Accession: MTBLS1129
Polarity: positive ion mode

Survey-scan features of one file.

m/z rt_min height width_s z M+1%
282.277 6.29 4.0e3 3 - -
510.215 6.29 3.8e3 2 - -
729.421 6.29 3.6e3 3 1 40
472.213 6.29 3.0e3 4 - -
490.222 6.29 4.8e3 3 1 27
433.235 6.29 3.1e3 3 - -
685.392 6.30 6.0e3 3 1 33
494.290 6.31 1.9e4 2 2 48
664.725 6.31 8.1e3 3 - -
647.436 6.31 8.0e3 4 - -
513.262 6.31 4.4e3 3 2 67
486.300 6.31 3.5e3 2 2 51
259.147 6.31 3.3e3 2 - -
987.567 6.31 2.9e3 2 1 52
277.216 6.31 1.7e4 3 - -
317.208 6.31 1.3e4 3 - -
524.297 6.31 8.1e3 3 1 34
374.192 6.31 4.5e3 3 2 31
258.130 6.31 3.1e3 5 - -
557.285 6.31 3.1e3 3 - -
179.141 6.31 3.0e3 3 - -
603.298 6.32 1.8e4 3 1 22
564.314 6.32 1.4e4 3 1 35
502.345 6.32 1.3e4 3 1 30
497.977 6.32 1.1e4 2 - -
526.301 6.32 1.0e4 3 2 56
280.170 6.32 9.9e3 3 - -
507.324 6.32 9.2e3 3 2 73
991.670 6.32 7.3e3 2 1 46
602.274 6.32 6.1e3 3 - -
318.120 6.32 6.0e3 4 - -
618.248 6.32 5.9e3 3 - -
177.957 6.32 5.8e3 4 - -
586.302 6.32 5.6e3 3 - -
269.643 6.32 5.5e3 3 - -
557.799 6.32 5.2e3 2 2 52
762.976 6.32 4.8e3 2 2 78
665.262 6.32 4.5e3 2 - -
356.527 6.32 4.3e3 3 3 62
664.242 6.32 3.9e3 3 - -
326.111 6.32 3.8e3 3 - -
565.783 6.32 3.7e3 3 - -
277.665 6.32 3.2e3 4 - -
570.264 6.32 3.0e3 2 - -
620.690 6.32 1.5e4 3 - -
301.633 6.32 1.3e4 4 2 38
603.410 6.32 1.2e4 3 - -
184.072 6.32 9.9e3 2 - -
289.177 6.32 7.5e3 4 2 47
595.257 6.32 7.0e3 3 1 34
318.612 6.32 6.4e3 3 - -
259.658 6.32 5.1e3 3 2 42
619.260 6.32 4.4e3 2 - -
665.253 6.32 4.1e3 3 1 43
297.147 6.32 4.0e3 3 2 35
258.643 6.32 3.4e3 3 - -
648.461 6.32 3.2e3 3 1 37
321.182 6.32 3.2e3 4 - -
534.789 6.32 3.1e3 2 - -
641.367 6.33 7.8e3 3 - -
528.313 6.33 9.4e3 3 - -
473.264 6.34 6.1e3 5 1 24
547.234 6.34 3.9e3 4 1 26
450.357 6.34 3.6e3 2 1 29
299.169 6.34 3.6e3 5 - -
576.655 6.34 2.2e4 3 - -
559.382 6.34 1.8e4 3 - -
544.337 6.34 1.8e4 3 1 24
366.336 6.35 1.2e4 3 1 22
570.354 6.35 6.9e3 3 1 31
560.410 6.35 6.7e3 3 1 30
606.309 6.35 5.9e3 3 1 30
532.618 6.36 2.2e4 3 - -
280.657 6.36 2.0e4 3 2 28
365.135 6.36 1.7e4 7 1 21
553.312 6.36 1.1e4 4 1 24
509.287 6.37 1.0e4 4 1 28
255.144 6.37 3.0e3 3 2 34
399.250 6.37 1.4e4 3 - -
488.583 6.37 9.4e3 3 - -
437.197 6.37 4.8e3 7 1 23
233.190 6.37 3.0e3 7 - -
400.304 6.38 2.1e4 2 - -
516.385 6.38 8.7e3 3 - -
185.117 6.38 3.4e3 3 - -
472.359 6.38 1.4e4 4 1 26
465.259 6.38 8.1e3 4 1 22
315.180 6.38 5.3e3 4 - -
449.506 6.38 3.8e3 2 - -
428.334 6.39 1.3e4 4 1 23
271.154 6.39 1.0e4 4 1 19
356.278 6.39 7.3e3 4 1 20
405.467 6.39 6.6e3 3 - -
402.355 6.39 6.6e3 4 1 24
377.207 6.39 4.6e3 3 - -
227.127 6.39 3.8e3 3 - -
391.243 6.40 3.4e3 4 1 29
257.975 6.40 3.0e3 8 - -
239.966 6.40 9.6e3 39 - -
435.308 6.40 7.2e3 4 2 52
275.199 6.40 4.5e3 3 - -
295.226 6.40 3.9e3 3 1 20
277.216 6.41 2.0e4 3 1 18
272.936 6.42 7.6e3 5 - -
303.232 6.42 4.0e3 3 1 20
270.316 6.42 4.3e3 3 1 23
169.046 6.43 4.2e3 39 - -
316.230 6.44 1.7e4 3 - -
272.933 6.44 6.9e3 2 - -
259.631 6.45 9.5e3 3 2 25
518.256 6.45 8.0e3 3 1 25
475.212 6.45 7.0e3 3 1 23
502.289 6.45 9.7e3 3 1 24
462.298 6.45 5.4e3 3 - -
165.988 6.45 5.2e3 61 - -
399.257 6.46 3.0e3 3 - -
125.087 6.47 3.7e3 2 - -
522.589 6.47 1.9e4 2 - -
400.304 6.47 6.4e3 12 - -
606.307 6.48 2.0e4 3 1 28
322.631 6.48 8.7e3 3 2 34
272.666 6.48 5.9e3 3 2 45
504.344 6.48 5.9e3 4 1 27
623.298 6.48 5.7e3 3 1 29
289.658 6.48 4.7e3 3 2 35
475.412 6.48 4.4e3 4 1 34
314.642 6.48 3.7e3 3 - -
590.330 6.48 3.1e3 3 - -
273.914 6.48 2.9e3 3 - -
482.360 6.48 1.3e4 3 1 25
284.330 6.49 6.0e3 4 1 22
438.297 6.49 3.4e3 4 - -
260.658 6.49 2.9e3 2 - -
377.225 6.50 3.3e3 6 2 39
184.002 6.50 9.4e3 54 - -
372.348 6.50 4.1e3 4 1 24
530.324 6.50 3.6e3 3 1 29
318.877 6.51 1.1e4 1 - -
188.918 6.51 1.0e4 1 - -
338.342 6.51 8.3e3 2 - -
101.950 6.51 7.7e3 2 - -
231.908 6.51 6.5e3 36 - -
319.196 6.51 5.3e3 2 - -
132.054 6.51 3.4e3 1 - -
272.933 6.52 7.1e3 6 - -
151.035 6.52 4.5e3 22 - -
502.288 6.53 7.0e3 4 - -
572.372 6.53 4.6e3 3 1 33
302.224 6.53 1.6e4 4 1 28
300.991 6.54 9.7e3 4 1 16
428.335 6.54 4.1e3 21 - -
363.319 6.54 3.9e3 3 1 27
280.653 6.55 1.6e4 4 2 33
285.221 6.55 7.9e3 5 - -
279.233 6.55 5.4e3 3 - -
259.153 6.55 3.6e3 3 - -
297.243 6.55 3.3e3 3 - -
508.303 6.56 1.7e4 3 1 27
406.268 6.56 9.9e3 4 1 18
367.284 6.56 9.2e3 3 1 21
399.176 6.56 6.0e3 3 - -
383.406 6.56 3.2e3 2 - -
273.630 6.56 2.9e3 3 - -
301.140 6.56 8.5e3 5 - -
319.224 6.56 4.2e3 4 1 20
371.102 6.56 3.5e3 3 - -
411.093 6.57 2.2e4 3 1 31
355.069 6.57 3.3e3 3 - -
510.354 6.58 1.1e4 3 1 24
125.082 6.58 3.9e3 4 - -
272.936 6.59 6.8e3 4 - -
558.317 6.59 4.7e3 3 - -
231.910 6.61 4.0e3 3 - -
824.537 6.61 3.4e3 4 1 43
229.139 6.63 3.8e3 14 - -
273.663 6.63 3.0e3 3 - -
508.377 6.64 1.1e4 3 1 28
218.151 6.64 3.0e3 39 - -
780.512 6.64 7.3e3 3 1 35
326.379 6.64 3.5e3 3 1 20
548.373 6.65 5.8e3 3 1 36
413.270 6.65 4.1e3 21 - -
272.933 6.66 6.6e3 3 - -
468.307 6.66 5.8e3 3 1 24
440.408 6.67 9.4e3 3 1 26
736.483 6.67 9.3e3 4 1 37
272.936 6.67 6.5e3 5 - -
273.914 6.67 4.2e3 3 - -
341.266 6.67 3.6e3 10 1 29
297.239 6.68 5.9e3 5 - -
358.367 6.68 5.7e3 3 1 22
343.285 6.68 3.6e3 15 2 42
510.354 6.68 2.3e4 3 1 21
274.656 6.68 3.7e3 4 - -
257.979 6.68 3.0e3 8 - -
421.269 6.69 3.7e3 18 - -
692.457 6.70 8.3e3 4 1 39
722.503 6.70 2.9e3 6 1 48
350.325 6.71 2.1e4 3 1 20
368.352 6.71 5.0e3 3 - -
345.196 6.71 3.5e3 3 - -
267.253 6.71 3.5e3 4 1 20
349.295 6.72 2.1e4 3 - -
343.222 6.72 8.0e3 3 1 27
151.096 6.72 7.4e3 3 - -
311.276 6.72 4.5e3 3 1 22
394.352 6.72 4.5e3 3 1 22
267.250 6.72 4.2e3 4 1 16
389.222 6.72 4.2e3 3 1 22
330.247 6.72 4.1e3 4 - -
234.040 6.72 4.2e3 57 - -
678.480 6.73 3.5e3 4 1 44
228.233 6.73 1.5e4 4 - -
82.014 6.73 3.2e3 32 - -
648.431 6.75 8.7e3 4 1 34
725.549 6.75 3.2e3 4 - -
229.139 6.75 3.6e3 9 - -
634.452 6.76 5.4e3 4 1 35
609.345 6.77 3.7e3 8 1 33
604.406 6.77 8.0e3 4 1 30
590.425 6.77 7.5e3 5 1 30
546.400 6.80 7.7e3 5 1 30
549.249 6.80 6.7e3 5 1 29
677.340 6.80 3.7e3 3 1 31
339.289 6.80 1.9e4 5 1 22
560.380 6.81 6.4e3 4 1 30
538.348 6.81 3.1e3 2 - -
341.666 6.81 8.0e3 4 2 29
502.371 6.81 6.1e3 5 1 28
226.157 6.81 4.0e3 4 - -
682.324 6.81 3.8e3 4 1 29
666.359 6.82 3.8e3 4 1 30
507.327 6.82 3.8e3 5 - -
295.226 6.82 3.3e3 3 1 25
463.302 6.83 5.4e3 5 1 30
458.347 6.83 4.3e3 5 1 28
419.278 6.84 7.6e3 5 - -
375.250 6.84 8.2e3 7 1 21
516.355 6.84 4.3e3 4 1 28
303.231 6.85 6.6e3 3 1 18
231.907 6.85 4.0e3 3 - -
357.237 6.86 3.6e3 4 - -
472.358 6.87 3.4e3 2 - -
231.910 6.88 3.3e3 3 - -
413.268 6.88 4.6e3 9 - -
482.323 6.89 1.1e4 3 1 22
360.361 6.89 9.0e3 3 1 24
341.304 6.89 8.4e3 3 1 20
330.245 6.89 6.1e3 4 - -
810.599 6.89 3.6e3 13 - -
430.387 6.90 6.7e3 3 - -
104.106 6.91 6.7e3 3 - -
281.662 6.91 6.5e3 3 2 30
546.354 6.91 5.4e3 3 1 39
413.275 6.92 5.1e3 3 - -
231.907 6.92 3.2e3 3 - -
277.216 6.95 4.2e3 3 - -
454.388 6.95 3.4e3 3 1 34
273.917 6.96 5.3e3 45 - -
309.203 6.97 7.2e3 3 1 16
125.085 6.97 5.5e3 35 - -
115.963 6.98 6.4e3 127 - -
297.239 6.98 4.5e3 5 1 19
272.933 6.98 4.3e3 1 - -
232.890 6.98 3.9e3 28 - -
133.063 6.98 3.8e3 125 - -
312.362 6.99 3.8e3 4 1 28
229.139 6.99 4.1e3 18 - -
400.378 7.00 4.5e3 2 1 26
169.046 7.00 3.4e3 22 - -
298.044 7.01 2.0e4 3 - -
338.345 7.01 1.0e4 2 - -
318.878 7.01 1.0e4 2 - -
101.951 7.01 8.2e3 2 - -
280.097 7.01 7.4e3 1 - -
310.310 7.01 7.2e3 4 - -
231.908 7.01 6.7e3 3 - -
316.933 7.01 4.4e3 2 - -
319.195 7.01 4.1e3 2 - -
77.038 7.01 3.6e3 2 - -
475.280 7.02 1.1e4 5 1 24
441.187 7.02 8.1e3 3 1 21
285.241 7.02 3.4e3 2 - -
448.292 7.02 5.0e3 3 - -
293.247 7.03 4.6e3 4 - -
520.271 7.03 2.3e4 3 1 21
538.243 7.03 8.1e3 3 1 31
269.643 7.03 6.3e3 3 2 26
566.275 7.03 6.1e3 3 1 36
588.254 7.03 2.9e3 3 - -
273.163 7.03 2.9e3 4 - -
482.546 7.04 2.3e4 2 - -
477.229 7.04 1.0e4 4 - -
461.263 7.04 4.9e3 2 1 22
518.254 7.04 4.1e3 4 1 21
501.295 7.04 3.3e3 2 2 49
311.254 7.04 3.9e3 2 - -
522.319 7.05 8.2e3 3 2 53
258.130 7.05 3.2e3 9 - -
524.785 7.06 2.0e4 2 - -
562.325 7.06 1.4e4 3 1 33
323.638 7.06 1.2e4 3 2 31
543.344 7.06 1.1e4 2 2 59
487.278 7.06 1.1e4 3 - -
506.359 7.06 1.0e4 3 1 27
546.593 7.06 7.0e3 2 - -
631.327 7.06 6.5e3 3 1 24
592.343 7.06 6.1e3 3 1 38
530.378 7.06 3.8e3 3 1 29
614.332 7.06 3.1e3 3 1 40
290.669 7.06 1.4e4 4 2 29
625.313 7.06 8.9e3 3 - -
285.221 7.06 6.8e3 4 1 20
626.305 7.06 5.3e3 3 1 24
332.627 7.06 5.3e3 4 2 31
294.186 7.06 3.4e3 3 2 55
630.305 7.06 3.0e3 3 - -
735.416 7.07 9.8e3 2 1 36
626.297 7.07 4.7e3 3 - -
303.231 7.07 4.3e3 4 1 23
315.651 7.07 4.2e3 3 2 41
512.416 7.07 3.9e3 3 1 35
472.362 7.08 3.8e3 13 - -
468.390 7.09 4.0e3 2 - -
429.319 7.11 3.8e3 3 - -
272.936 7.11 3.4e3 2 - -
385.292 7.12 5.4e3 4 - -
363.312 7.12 3.2e3 3 - -
341.266 7.13 7.5e3 3 1 18
297.239 7.13 5.1e3 4 - -
403.283 7.15 1.3e4 3 1 23
221.120 7.15 5.3e3 3 - -
413.221 7.15 9.6e3 2 - -
311.255 7.15 7.6e3 3 1 19
184.111 7.15 6.8e3 3 2 24
237.219 7.15 5.7e3 3 1 19
329.268 7.15 5.1e3 3 1 22
487.236 7.15 3.5e3 3 1 35
441.239 7.15 3.4e3 3 1 22
344.261 7.15 3.2e3 5 - -
272.933 7.15 3.0e3 3 - -
351.252 7.15 3.0e3 3 - -
550.388 7.15 3.0e3 4 - -
450.317 7.16 6.0e3 2 1 21
507.271 7.18 8.1e3 3 - -
331.224 7.18 8.0e3 3 1 19
530.349 7.18 3.0e3 3 1 39
485.112 7.20 3.9e3 3 - -
398.761 7.21 3.3e3 72 - -
526.314 7.21 8.9e3 8 1 24
359.150 7.21 8.4e3 3 1 22
285.221 7.21 4.7e3 3 1 24
325.199 7.21 4.2e3 3 - -
409.166 7.21 3.2e3 3 - -
751.394 7.22 1.7e4 3 1 37
263.237 7.24 1.5e4 3 1 17
439.236 7.24 1.3e4 3 1 24
466.328 7.24 1.0e4 3 1 20
355.283 7.24 9.0e3 3 - -
319.194 7.24 4.1e3 4 - -
337.274 7.24 1.9e4 3 1 21
377.264 7.24 6.2e3 2 - -
423.259 7.24 4.2e3 3 1 28
354.283 7.24 3.8e3 51 - -
124.958 7.24 3.6e3 82 - -
245.227 7.25 6.0e3 3 1 21
733.401 7.25 5.6e3 2 1 39
401.266 7.26 1.1e4 3 1 20
201.975 7.26 4.1e3 97 - -
209.118 7.26 3.9e3 3 - -
379.283 7.26 9.3e3 3 1 24
412.776 7.26 6.5e3 66 - -
510.391 7.26 5.9e3 3 1 27
445.119 7.27 3.6e3 3 1 44
388.392 7.28 6.3e3 4 1 28
282.277 7.28 3.7e3 2 - -
261.219 7.29 1.3e4 2 1 17
332.148 7.29 4.1e3 3 - -
197.172 7.29 1.6e4 108 - -
301.200 7.29 1.4e4 3 1 30
385.166 7.29 1.1e4 3 1 19
447.136 7.29 6.8e3 2 1 24
125.085 7.29 6.7e3 15 - -
460.413 7.29 5.7e3 3 1 39
243.210 7.29 4.9e3 6 - -
465.110 7.29 3.5e3 3 - -
371.264 7.30 1.6e4 57 2 44
225.911 7.30 7.0e3 144 1 14
456.404 7.30 4.0e3 3 1 33
538.340 7.30 3.6e3 17 - -
751.410 7.31 6.2e3 2 - -
229.139 7.31 4.3e3 9 - -
482.414 7.33 4.3e3 6 1 27
423.259 7.33 7.2e3 3 1 45
189.130 7.33 5.0e3 3 2 34
354.287 7.33 4.2e3 5 - -
548.403 7.33 4.0e3 3 2 49
360.222 7.33 3.0e3 3 - -
355.283 7.34 2.0e4 3 1 23
245.227 7.34 1.9e4 3 - -
